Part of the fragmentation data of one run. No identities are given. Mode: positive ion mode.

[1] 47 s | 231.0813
m/e, norm. int.
94.065, 50.0
129.035, 17.9
163.029, 50.9
173.078, 55.4
184.977, 27.7
186.944, 100.0
197.008, 38.4
207.990, 34.8
211.982, 35.7
218.068, 67.0
222.824, 36.6

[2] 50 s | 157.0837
m/e, norm. int.
95.087, 49.3
111.044, 58.0
124.983, 100.0
141.041, 81.1
141.088, 53.6

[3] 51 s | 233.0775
m/e, norm. int.
83.050, 3.6
190.953, 7.7
197.080, 6.1
199.091, 11.7
215.086, 9.6
233.081, 100.0

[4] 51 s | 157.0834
m/e, norm. int.
90.520, 3.7
96.094, 11.7
141.089, 17.4
157.086, 100.0

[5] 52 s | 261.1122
m/e, norm. int.
157.083, 22.0
183.127, 25.4
234.032, 8.1
237.076, 16.9
243.154, 14.0
261.109, 100.0

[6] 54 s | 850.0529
m/e, norm. int.
235.996, 10.1
269.012, 11.5
285.032, 9.3
319.885, 9.3
319.935, 12.8
337.946, 9.6
563.958, 12.8
582.949, 9.3
675.942, 14.5
675.986, 26.1
676.936, 10.1
807.951, 57.1
808.008, 100.0
808.997, 9.6

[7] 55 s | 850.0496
m/e, norm. int.
246.921, 15.5
255.888, 14.8
391.899, 12.2
463.112, 13.1
471.966, 19.6
543.989, 12.4
585.001, 16.7
655.926, 15.0
675.971, 39.1
807.901, 18.4
808.016, 100.0
808.954, 14.3
809.011, 15.7
850.044, 63.5

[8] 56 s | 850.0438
m/e, norm. int.
247.937, 16.8
248.915, 16.3
319.925, 14.5
431.956, 14.0
453.921, 13.3
471.924, 15.9
492.966, 15.9
543.965, 18.2
612.543, 13.5
675.843, 14.5
675.995, 22.3
807.841, 12.8
807.986, 100.0
850.052, 76.8

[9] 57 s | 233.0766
m/e, norm. int.
154.137, 14.0
163.072, 4.6
190.842, 5.8
233.073, 100.0

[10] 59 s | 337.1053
m/e, norm. int.
105.069, 4.5
335.160, 4.4
335.221, 7.5
337.109, 100.0

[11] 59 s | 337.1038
m/e, norm. int.
207.177, 5.8
239.025, 1.0
337.099, 100.0

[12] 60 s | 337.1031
m/e, norm. int.
269.080, 100.0
314.850, 55.6
332.983, 39.7

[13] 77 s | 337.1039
m/e, norm. int.
137.130, 4.3
223.090, 10.4
235.084, 10.2
292.137, 8.7
315.814, 6.5
331.212, 8.4
337.100, 100.0

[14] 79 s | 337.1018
m/e, norm. int.
178.074, 6.9
307.169, 2.7
337.099, 100.0

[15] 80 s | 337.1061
m/e, norm. int.
152.945, 48.0
211.021, 100.0
309.149, 50.6
335.146, 26.7

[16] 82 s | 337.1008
m/e, norm. int.
279.239, 16.9
331.971, 8.9
337.098, 100.0

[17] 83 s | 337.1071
m/e, norm. int.
183.099, 100.0

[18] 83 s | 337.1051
m/e, norm. int.
269.084, 100.0
331.205, 71.1

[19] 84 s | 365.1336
m/e, norm. int.
181.090, 16.7
339.211, 9.7
365.129, 100.0

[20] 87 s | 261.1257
m/e, norm. int.
114.535, 100.0

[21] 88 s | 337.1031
m/e, norm. int.
277.206, 100.0

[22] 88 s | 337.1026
m/e, norm. int.
334.163, 100.0

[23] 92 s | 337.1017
m/e, norm. int.
321.210, 6.2
337.101, 100.0

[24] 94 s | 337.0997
m/e, norm. int.
310.247, 8.0
319.136, 9.2
337.097, 100.0

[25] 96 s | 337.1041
m/e, norm. int.
203.112, 100.0

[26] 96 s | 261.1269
m/e, norm. int.
200.192, 14.0
261.128, 100.0

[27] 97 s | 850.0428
m/e, norm. int.
244.880, 24.7
297.141, 20.2
339.215, 19.8
409.893, 31.8
425.093, 16.1
612.962, 21.7
675.999, 20.2
676.839, 25.1
807.725, 16.9
807.918, 44.6
808.011, 100.0
808.979, 28.1
810.026, 15.4
850.044, 67.4

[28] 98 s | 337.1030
m/e, norm. int.
181.082, 21.3
337.100, 100.0

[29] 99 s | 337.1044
m/e, norm. int.
147.023, 8.2
332.899, 2.4
337.103, 100.0

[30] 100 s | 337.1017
m/e, norm. int.
336.996, 11.2
337.099, 100.0
337.375, 1.3
337.404, 3.2

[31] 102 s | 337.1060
m/e, norm. int.
179.057, 15.1
181.080, 8.6
337.102, 100.0

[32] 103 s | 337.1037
m/e, norm. int.
235.868, 100.0

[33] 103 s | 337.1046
m/e, norm. int.
121.073, 100.0
183.095, 79.2

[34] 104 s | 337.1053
m/e, norm. int.
291.043, 20.6
321.167, 100.0

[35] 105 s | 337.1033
m/e, norm. int.
269.034, 10.5
337.101, 100.0

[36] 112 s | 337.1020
m/e, norm. int.
337.008, 9.6
337.062, 49.4
337.104, 100.0

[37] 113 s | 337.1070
m/e, norm. int.
320.065, 7.2
337.111, 100.0

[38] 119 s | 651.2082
m/e, norm. int.
123.033, 6.3
228.091, 5.3
337.100, 100.0
337.936, 5.0
338.055, 11.9
338.109, 10.7
339.090, 5.6
339.108, 7.6
387.038, 4.3

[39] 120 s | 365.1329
m/e, norm. int.
303.099, 5.2
365.136, 100.0

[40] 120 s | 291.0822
m/e, norm. int.
89.058, 18.8
123.044, 51.6
139.039, 100.0
147.050, 15.3
151.022, 17.2
165.055, 20.0
167.067, 18.1
177.058, 16.6
179.057, 15.9
181.100, 21.9
190.036, 15.0
208.076, 20.0
215.064, 17.5
237.046, 17.8

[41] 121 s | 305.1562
m/e, norm. int.
169.051, 100.0
303.133, 44.7

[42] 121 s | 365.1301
m/e, norm. int.
277.097, 49.2
303.144, 37.7
321.119, 100.0

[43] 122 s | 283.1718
m/e, norm. int.
89.060, 77.5
90.049, 16.6
107.072, 10.1
131.056, 29.6
133.081, 100.0
165.100, 57.4
177.129, 42.0
195.160, 27.8
199.167, 28.4
239.150, 30.2
247.248, 29.0

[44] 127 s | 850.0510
m/e, norm. int.
182.962, 26.7
193.058, 24.3
225.928, 17.7
242.081, 14.2
272.893, 17.4
388.950, 14.2
471.913, 16.7
675.981, 46.2
685.184, 14.2
807.983, 100.0
808.023, 91.3
808.940, 25.7
809.033, 21.9
850.050, 40.6

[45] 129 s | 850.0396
m/e, norm. int.
175.981, 23.8
246.906, 15.2
278.173, 26.4
281.044, 17.5
319.887, 21.8
471.957, 29.1
501.105, 15.5
582.142, 17.8
586.951, 14.9
675.900, 19.1
675.957, 21.4
807.900, 34.6
808.005, 100.0
808.982, 17.2

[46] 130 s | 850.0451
m/e, norm. int.
133.052, 18.2
284.919, 18.4
320.916, 17.3
334.119, 14.7
411.942, 27.1
451.975, 18.4
501.148, 40.9
501.191, 26.2
502.168, 27.1
603.175, 14.1
655.899, 16.1
808.009, 100.0
809.011, 56.8
850.035, 30.2

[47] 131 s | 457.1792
m/e, norm. int.
243.127, 15.8
251.134, 15.0
253.125, 19.6
256.968, 12.3
286.973, 11.2
343.112, 25.0
377.193, 24.6
393.212, 100.0
394.204, 30.8
413.257, 24.6
455.134, 21.5

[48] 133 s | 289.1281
m/e, norm. int.
289.083, 33.7
289.123, 100.0

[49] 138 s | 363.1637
m/e, norm. int.
165.036, 17.8
242.081, 15.5
253.230, 15.2
291.092, 16.4
293.039, 8.9
305.093, 18.1
305.116, 13.5
305.158, 14.1
310.156, 7.8
326.138, 6.9
363.160, 100.0

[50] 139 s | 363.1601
m/e, norm. int.
164.076, 3.8
192.070, 5.7
301.108, 2.8
304.232, 4.2
305.117, 4.0
305.167, 13.2
306.155, 4.0
330.192, 1.0
339.212, 3.2
342.167, 4.9
345.033, 4.0
345.206, 3.9
355.215, 4.2
363.162, 100.0

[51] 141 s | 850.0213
m/e, norm. int.
236.964, 20.5
299.933, 17.1
391.932, 22.3
543.923, 14.4
563.946, 13.1
574.621, 18.8
591.077, 12.4
615.955, 12.6
675.992, 14.9
754.696, 15.1
807.768, 15.3
807.871, 14.4
808.008, 100.0
808.974, 22.5

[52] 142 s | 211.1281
m/e, norm. int.
95.053, 15.7
105.000, 24.9
105.021, 33.6
109.100, 19.7
149.061, 100.0
151.102, 23.1
151.115, 27.1
153.101, 29.2
165.096, 14.0
167.071, 23.6

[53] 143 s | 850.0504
m/e, norm. int.
221.126, 19.0
266.928, 18.6
297.942, 26.6
299.933, 28.1
359.947, 21.2
378.700, 32.8
389.073, 19.0
605.168, 20.4
655.951, 20.1
675.961, 30.3
807.938, 54.0
807.999, 100.0
809.019, 34.7
850.045, 63.1

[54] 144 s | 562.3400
m/e, norm. int.
181.089, 24.7
236.091, 19.2
251.107, 23.0
251.133, 20.2
308.191, 16.7
309.139, 15.3
336.067, 19.2
337.080, 32.8
337.107, 15.3
338.214, 18.8
365.149, 17.1
453.195, 15.3
499.234, 18.5
562.342, 100.0

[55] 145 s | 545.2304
m/e, norm. int.
89.903, 56.9
163.060, 59.6
213.109, 52.3
214.118, 46.8
254.101, 47.7
313.139, 36.7
337.084, 63.3
338.099, 52.3
407.057, 38.5
480.493, 47.7
481.085, 56.9
481.261, 100.0
482.226, 48.6
501.124, 59.6

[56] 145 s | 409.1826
m/e, norm. int.
243.125, 11.6
244.023, 8.1
263.084, 9.1
268.091, 11.4
281.106, 9.1
299.080, 8.5
340.176, 10.5
365.156, 6.3
367.320, 10.1
377.186, 7.1
407.052, 13.6
407.135, 10.8
407.184, 41.2
409.182, 100.0

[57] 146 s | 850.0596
m/e, norm. int.
266.032, 17.1
299.897, 12.5
308.951, 12.7
469.943, 14.1
676.003, 29.8
676.931, 12.7
717.427, 14.8
807.883, 28.9
807.923, 26.3
808.006, 100.0
808.969, 25.9
808.989, 33.7
810.032, 17.3
850.057, 22.2

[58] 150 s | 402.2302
m/e, norm. int.
105.025, 22.7
118.080, 13.5
149.055, 16.1
152.058, 21.2
163.049, 27.1
163.068, 31.9
233.074, 13.9
253.133, 18.3
269.115, 23.8
369.113, 16.8
372.101, 13.9
385.106, 13.9
385.201, 100.0
400.320, 17.2

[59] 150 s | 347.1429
m/e, norm. int.
139.034, 82.5
147.044, 75.0
161.065, 62.5
175.107, 72.5
177.043, 63.7
177.092, 71.2
178.076, 77.5
189.046, 67.5
197.093, 100.0
243.085, 60.0
272.078, 85.0
285.124, 70.0
293.133, 60.0
328.181, 86.2

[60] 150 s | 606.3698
m/e, norm. int.
205.135, 6.3
233.061, 10.6
234.164, 5.8
263.132, 7.5
293.138, 5.8
337.104, 11.4
338.121, 5.8
338.215, 8.0
352.222, 7.1
382.251, 5.8
426.265, 13.0
525.301, 9.4
528.322, 7.8
606.366, 100.0

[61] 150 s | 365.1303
m/e, norm. int.
127.072, 13.1
167.026, 10.2
181.078, 5.7
207.072, 13.1
271.201, 2.5
319.862, 12.9
337.130, 8.2
355.057, 12.9
363.106, 8.2
363.162, 2.5
365.130, 100.0

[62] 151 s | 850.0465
m/e, norm. int.
167.073, 9.6
194.005, 9.8
246.904, 8.5
247.925, 11.8
266.930, 9.3
305.095, 10.4
471.950, 13.0
564.205, 9.2
593.237, 14.9
675.979, 8.5
807.998, 100.0
808.938, 24.3
809.017, 22.9
850.039, 31.8

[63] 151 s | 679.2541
m/e, norm. int.
162.028, 13.7
164.067, 12.5
328.121, 10.6
337.098, 36.1
338.067, 11.2
338.112, 11.2
341.266, 11.6
364.045, 11.0
365.017, 10.4
365.130, 100.0
366.128, 35.9
383.172, 14.7
483.103, 12.2
502.250, 11.0

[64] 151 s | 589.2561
m/e, norm. int.
137.052, 15.8
188.105, 21.0
223.101, 15.8
247.170, 16.4
279.134, 16.1
281.112, 19.5
325.098, 21.3
361.181, 16.1
405.190, 20.1
525.150, 16.4
525.228, 21.9
525.287, 87.5
527.224, 17.0
589.255, 100.0

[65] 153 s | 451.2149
m/e, norm. int.
195.057, 11.3
207.020, 22.8
231.045, 9.0
243.138, 13.3
267.152, 13.0
297.143, 8.5
325.150, 15.0
387.085, 10.0
393.217, 9.0
407.166, 9.5
419.265, 11.5
432.112, 12.5
433.173, 12.8
451.212, 100.0

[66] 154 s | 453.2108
m/e, norm. int.
145.061, 11.0
170.990, 17.9
181.057, 22.1
212.093, 18.2
229.108, 5.4
249.108, 14.6
262.164, 11.9
267.152, 14.0
315.095, 5.1
392.233, 13.1
394.170, 3.3
413.107, 12.8
451.198, 68.4
453.207, 100.0

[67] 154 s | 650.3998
m/e, norm. int.
177.133, 5.7
181.040, 5.7
233.067, 6.0
236.093, 6.3
246.159, 5.7
249.144, 6.2
262.129, 7.2
268.065, 8.0
305.147, 7.9
338.140, 5.8
393.220, 6.5
396.259, 6.2
426.259, 24.2
650.396, 100.0

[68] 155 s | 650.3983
m/e, norm. int.
101.054, 4.6
105.024, 5.0
211.084, 6.6
212.092, 5.0
304.980, 5.2
337.103, 100.0
338.058, 5.9
338.111, 23.7
338.231, 7.1
339.077, 5.1
382.253, 4.7
426.238, 7.7
541.051, 5.4
650.396, 99.7

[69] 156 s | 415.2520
m/e, norm. int.
89.058, 11.8
105.034, 8.3
133.071, 10.3
133.089, 22.9
134.085, 21.7
177.109, 20.5
186.068, 10.8
197.128, 10.0
221.102, 7.4
221.131, 13.4
266.097, 6.6
287.733, 7.7
397.238, 8.1
415.249, 100.0

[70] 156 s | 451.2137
m/e, norm. int.
145.077, 4.8
205.076, 4.0
249.104, 4.3
250.143, 4.7
271.079, 5.0
281.122, 6.0
295.082, 4.4
326.089, 4.6
331.097, 4.7
347.075, 4.5
364.993, 3.9
393.207, 25.5
394.211, 4.1
451.212, 100.0

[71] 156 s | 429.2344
m/e, norm. int.
89.056, 13.2
103.041, 14.6
104.111, 11.3
126.096, 11.5
133.082, 10.9
177.070, 11.7
177.097, 11.3
177.117, 12.5
283.179, 12.8
295.187, 15.3
385.215, 12.8
415.218, 24.7
415.253, 100.0
429.229, 32.2

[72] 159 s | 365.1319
m/e, norm. int.
121.068, 10.0
167.062, 17.8
173.089, 11.8
177.075, 12.8
200.134, 10.5
231.168, 9.5
307.160, 8.5
311.185, 10.0
327.192, 9.8
363.199, 19.8
365.131, 100.0

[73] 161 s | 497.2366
m/e, norm. int.
176.087, 4.5
195.122, 6.2
268.134, 5.2
275.104, 4.7
315.145, 4.6
337.096, 4.6
379.093, 6.0
437.249, 4.2
495.245, 100.0
497.239, 61.3

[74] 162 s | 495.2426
m/e, norm. int.
100.053, 2.4
151.036, 1.9
151.077, 2.1
159.080, 2.7
195.138, 2.1
309.071, 2.1
326.031, 2.2
337.088, 5.7
363.149, 2.1
433.182, 2.0
437.238, 9.5
438.242, 2.3
455.321, 2.3
495.240, 100.0

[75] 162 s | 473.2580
m/e, norm. int.
103.031, 19.5
104.013, 14.1
107.073, 14.3
133.086, 18.2
134.087, 11.5
161.118, 12.0
177.116, 40.4
181.061, 12.6
221.138, 19.5
249.112, 15.0
320.260, 11.8
459.219, 13.9
459.281, 100.0
473.251, 37.8

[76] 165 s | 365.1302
m/e, norm. int.
179.026, 12.8
211.136, 10.0
239.089, 9.7
241.063, 11.9
283.126, 6.6
283.144, 10.0
319.102, 8.2
347.111, 10.6
363.188, 11.3
365.127, 100.0

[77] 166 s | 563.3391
m/e, norm. int.
89.061, 11.7
133.080, 10.1
177.114, 11.4
221.141, 6.4
503.302, 100.0
504.302, 29.6
505.324, 6.8

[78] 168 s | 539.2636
m/e, norm. int.
137.060, 3.4
141.053, 2.3
179.124, 2.2
181.039, 2.2
209.157, 3.3
249.093, 3.7
279.059, 2.4
283.149, 2.9
293.152, 3.1
333.162, 2.2
337.103, 4.3
481.256, 9.8
482.250, 3.4
539.265, 100.0

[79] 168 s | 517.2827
m/e, norm. int.
89.055, 18.4
103.038, 17.1
133.088, 70.4
163.098, 18.0
177.105, 70.2
191.079, 17.3
208.131, 13.6
221.133, 33.5
283.175, 26.8
298.189, 12.9
371.165, 12.9
500.304, 12.3
503.243, 23.2
503.305, 100.0

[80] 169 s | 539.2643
m/e, norm. int.
136.073, 6.9
151.039, 7.4
175.079, 8.0
217.024, 10.0
227.133, 9.9
283.161, 7.2
297.173, 6.9
307.127, 6.8
317.151, 8.6
345.107, 8.0
380.948, 11.7
481.265, 8.6
537.281, 7.1
539.271, 100.0

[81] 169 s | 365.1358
m/e, norm. int.
156.052, 57.9
165.038, 50.0
167.074, 100.0
168.077, 14.8
312.297, 20.4
315.106, 28.4
336.103, 19.3
343.966, 63.6
345.067, 37.5
349.088, 40.9

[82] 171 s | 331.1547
m/e, norm. int.
149.057, 100.0
165.087, 23.8
195.082, 41.4
221.060, 25.4
227.102, 28.2
253.080, 28.2
255.092, 23.8
281.118, 32.9
285.097, 27.6
285.119, 27.9
287.130, 66.5
289.137, 25.1
313.144, 70.8
314.134, 25.1

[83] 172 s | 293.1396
m/e, norm. int.
84.090, 11.6
97.100, 12.3
160.055, 14.0
173.096, 13.1
218.076, 12.0
218.099, 14.2
225.061, 12.5
233.069, 37.8
239.125, 11.8
249.124, 12.3
251.078, 29.6
271.142, 16.1
277.096, 19.7
293.143, 100.0

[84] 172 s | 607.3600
m/e, norm. int.
177.113, 32.2
181.049, 19.5
185.105, 22.5
269.183, 12.7
291.117, 19.1
297.165, 11.8
365.141, 18.9
391.102, 19.5
503.301, 11.9
547.332, 100.0
548.316, 26.8
549.349, 13.3
605.229, 13.7
605.271, 17.0

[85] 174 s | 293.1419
m/e, norm. int.
103.074, 81.4
125.088, 81.4
133.080, 57.1
191.149, 68.5
201.111, 71.4
233.072, 35.7
245.004, 65.7
245.142, 100.0
259.100, 87.1
273.192, 64.3
276.158, 42.8
277.213, 52.9
281.012, 82.8
291.193, 71.4

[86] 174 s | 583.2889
m/e, norm. int.
201.036, 3.9
313.094, 4.1
319.106, 3.9
323.149, 5.3
337.105, 9.5
338.096, 6.9
365.136, 5.5
394.177, 4.1
525.246, 4.9
525.293, 9.9
535.188, 4.2
580.218, 5.6
580.361, 4.0
583.294, 100.0

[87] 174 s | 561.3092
m/e, norm. int.
103.035, 25.8
133.084, 100.0
177.086, 21.9
177.110, 43.7
192.091, 22.9
235.116, 36.2
249.102, 28.7
276.074, 23.7
307.188, 23.7
309.184, 39.8
547.277, 33.7
547.316, 36.5
547.353, 32.6
561.303, 100.0

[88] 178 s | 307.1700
m/e, norm. int.
95.088, 100.0
121.066, 76.9
133.049, 62.6
139.054, 56.1
177.075, 56.1
215.085, 81.3
215.114, 59.3
246.044, 49.4
253.062, 57.1
262.986, 53.9
273.116, 62.6
273.184, 58.3
289.171, 52.7
291.144, 56.1

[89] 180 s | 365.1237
m/e, norm. int.
123.084, 40.8
130.065, 30.5
137.065, 36.6
163.065, 34.1
167.090, 29.9
171.103, 33.5
196.134, 100.0
211.060, 48.2
214.148, 48.8
215.143, 35.4
227.122, 37.2
282.116, 39.0
319.999, 31.1
349.168, 54.3

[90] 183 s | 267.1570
m/e, norm. int.
123.044, 7.8
123.080, 6.4
159.079, 8.1
174.065, 16.3
206.080, 10.0
207.127, 6.7
209.106, 23.7
209.118, 23.7
219.077, 6.5
245.019, 8.8
249.114, 15.1
249.140, 20.2
251.129, 8.5
267.155, 100.0

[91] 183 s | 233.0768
m/e, norm. int.
109.066, 14.6
121.097, 15.6
151.097, 15.3
151.110, 19.4
173.068, 33.3
197.087, 16.0
205.090, 4.5
215.111, 41.3
217.077, 22.2
233.078, 100.0

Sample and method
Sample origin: Homo sapiens
MS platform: maXis
Study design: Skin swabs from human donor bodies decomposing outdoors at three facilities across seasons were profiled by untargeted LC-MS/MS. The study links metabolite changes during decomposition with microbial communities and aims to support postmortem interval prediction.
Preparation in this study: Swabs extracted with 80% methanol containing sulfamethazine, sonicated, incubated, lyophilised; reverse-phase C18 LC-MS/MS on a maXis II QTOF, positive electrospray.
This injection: material: skin swab; clinical group: deceased; treatment: decomposition of donor body outdoors; method: reverse phase C18, positive ESI, maXis II; extract: 80% methanol
Study: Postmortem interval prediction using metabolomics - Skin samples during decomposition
